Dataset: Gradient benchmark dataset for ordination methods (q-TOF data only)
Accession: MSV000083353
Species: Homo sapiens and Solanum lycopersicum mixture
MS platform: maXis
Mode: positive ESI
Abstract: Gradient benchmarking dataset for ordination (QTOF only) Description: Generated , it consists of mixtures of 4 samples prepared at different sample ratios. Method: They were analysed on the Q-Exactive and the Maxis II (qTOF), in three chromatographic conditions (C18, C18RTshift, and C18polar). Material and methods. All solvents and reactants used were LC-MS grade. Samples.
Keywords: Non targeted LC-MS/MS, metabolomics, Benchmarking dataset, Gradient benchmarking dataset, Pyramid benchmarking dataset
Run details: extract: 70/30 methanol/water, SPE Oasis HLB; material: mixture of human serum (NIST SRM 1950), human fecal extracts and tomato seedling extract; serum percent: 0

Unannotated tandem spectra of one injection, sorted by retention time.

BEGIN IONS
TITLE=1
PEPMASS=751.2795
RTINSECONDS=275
293.058 8
297.047 7
309.047 9
311.071 6
321.051 22
437.094 6
455.106 11
715.322 6
748.395 8
749.407 100
END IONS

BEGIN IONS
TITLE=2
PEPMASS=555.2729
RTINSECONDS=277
121.101 17
123.115 15
135.117 25
137.131 14
149.131 20
219.209 86
237.221 100
238.224 30
311.258 100
312.260 22
END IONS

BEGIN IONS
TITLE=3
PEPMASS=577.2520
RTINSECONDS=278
109.102 7
163.150 6
243.210 5
249.000 15
261.222 30
267.162 5
336.264 6
351.250 100
352.253 23
353.264 10
END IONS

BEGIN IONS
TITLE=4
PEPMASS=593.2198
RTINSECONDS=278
246.961 20
264.970 45
282.977 59
300.993 100
311.190 57
329.203 19
357.010 17
367.213 20
533.209 18
575.213 18
END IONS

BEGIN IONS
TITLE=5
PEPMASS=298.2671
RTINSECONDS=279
91.052 12
95.080 11
105.069 21
107.084 16
109.099 10
250.251 43
260.237 8
262.252 15
280.264 100
281.266 14
END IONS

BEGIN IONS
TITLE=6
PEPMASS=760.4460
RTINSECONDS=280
238.117 24
280.138 37
292.187 100
317.168 28
END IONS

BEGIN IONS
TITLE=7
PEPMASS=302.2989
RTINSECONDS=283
106.083 64
139.067 17
172.033 15
241.114 15
249.103 15
258.279 27
284.294 100
END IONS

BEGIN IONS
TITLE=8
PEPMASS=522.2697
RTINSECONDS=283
95.086 11
98.983 7
109.100 11
161.131 5
184.073 14
185.077 5
263.236 12
337.273 100
338.278 22
351.265 6
END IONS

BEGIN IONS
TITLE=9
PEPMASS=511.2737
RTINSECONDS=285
131.000 57
184.072 100
203.041 51
209.074 43
215.053 43
216.000 46
245.111 43
END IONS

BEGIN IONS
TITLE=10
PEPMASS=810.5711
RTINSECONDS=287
121.102 16
133.103 16
147.120 19
149.129 18
203.025 17
215.179 23
233.190 17
255.209 100
293.054 22
792.565 21
END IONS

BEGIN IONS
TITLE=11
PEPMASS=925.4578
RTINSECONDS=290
121.100 27
178.063 27
437.191 33
622.055 29
912.308 25
922.002 100
922.994 66
END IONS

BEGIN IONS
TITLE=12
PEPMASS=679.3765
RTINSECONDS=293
95.084 9
109.099 9
161.131 11
175.149 10
245.226 67
246.230 11
263.236 100
264.240 18
337.273 64
338.277 12
END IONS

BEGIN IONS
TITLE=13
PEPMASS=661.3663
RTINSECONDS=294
97.027 27
109.100 14
121.102 10
127.036 9
183.065 13
245.229 15
263.234 25
337.275 100
338.275 13
602.014 10
END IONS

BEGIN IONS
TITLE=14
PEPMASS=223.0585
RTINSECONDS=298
132.957 14
140.943 17
151.019 14
176.980 12
191.001 80
192.001 22
207.032 45
208.040 12
209.011 100
210.017 23
END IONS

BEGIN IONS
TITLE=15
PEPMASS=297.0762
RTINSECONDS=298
225.040 58
227.025 11
248.989 16
265.021 28
266.999 50
268.000 18
281.048 32
282.052 15
283.030 100
284.038 25
END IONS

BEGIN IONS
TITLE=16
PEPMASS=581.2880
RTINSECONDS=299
95.084 15
109.100 17
123.116 14
161.130 15
163.147 15
245.226 72
246.229 15
263.236 100
264.240 17
337.273 46
END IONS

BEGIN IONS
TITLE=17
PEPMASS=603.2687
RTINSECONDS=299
230.995 7
249.004 11
341.048 7
377.267 100
378.269 29
419.276 3
END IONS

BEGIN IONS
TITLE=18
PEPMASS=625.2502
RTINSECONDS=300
393.971 4
413.977 3
475.995 4
477.990 7
540.006 15
541.010 4
558.016 5
622.029 100
623.032 31
END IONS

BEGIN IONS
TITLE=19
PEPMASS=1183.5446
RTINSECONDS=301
230.995 4
263.236 4
341.045 5
377.267 100
378.268 32
585.271 5
586.268 4
603.281 81
604.282 26
605.284 7
END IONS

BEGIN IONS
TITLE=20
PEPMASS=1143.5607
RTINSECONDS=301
191.001 11
245.226 9
263.235 24
337.276 10
563.229 6
563.286 100
564.289 34
565.292 10
619.252 9
625.260 7
END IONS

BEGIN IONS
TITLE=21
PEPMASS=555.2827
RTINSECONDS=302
95.085 10
98.979 12
146.057 4
155.009 100
156.011 7
198.972 7
239.236 14
313.270 37
314.271 11
317.063 4
END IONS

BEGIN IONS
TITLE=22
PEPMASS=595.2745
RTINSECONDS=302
176.993 23
195.004 11
203.054 10
265.008 34
283.018 88
313.274 100
314.275 15
415.226 53
416.226 17
433.236 32
END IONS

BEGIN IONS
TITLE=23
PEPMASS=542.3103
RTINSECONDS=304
123.116 17
146.981 99
151.144 11
184.069 13
337.210 11
337.274 100
338.277 27
359.253 11
483.245 69
484.258 12
END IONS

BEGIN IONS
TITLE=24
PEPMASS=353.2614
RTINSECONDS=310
93.067 43
107.084 68
121.101 64
131.083 60
135.116 66
145.099 47
149.132 47
173.132 49
243.210 55
261.221 100
END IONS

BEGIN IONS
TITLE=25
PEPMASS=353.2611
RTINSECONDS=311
93.069 45
95.084 59
107.084 54
109.100 45
121.099 63
131.084 53
135.116 43
145.100 53
149.132 43
261.221 100
END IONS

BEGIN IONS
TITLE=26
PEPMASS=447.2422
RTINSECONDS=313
107.084 13
112.998 48
121.099 15
135.116 25
149.132 10
169.026 19
187.036 12
261.217 18
335.257 100
336.260 24
END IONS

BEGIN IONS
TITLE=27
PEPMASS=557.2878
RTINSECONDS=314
95.084 9
109.099 9
123.115 5
191.000 4
221.226 5
239.236 58
240.239 9
257.247 17
313.273 100
314.277 20
END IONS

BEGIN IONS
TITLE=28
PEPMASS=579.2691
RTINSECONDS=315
230.991 15
249.004 12
341.049 4
353.266 100
354.271 17
395.278 4
END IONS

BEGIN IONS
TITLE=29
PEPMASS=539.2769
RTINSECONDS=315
109.028 76
109.099 27
111.043 72
127.038 35
132.994 72
172.990 32
191.000 95
239.237 100
313.271 57
537.305 32
END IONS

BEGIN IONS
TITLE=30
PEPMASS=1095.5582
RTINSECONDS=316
190.999 6
239.236 27
240.239 4
313.273 12
539.288 100
540.291 25
541.291 8
END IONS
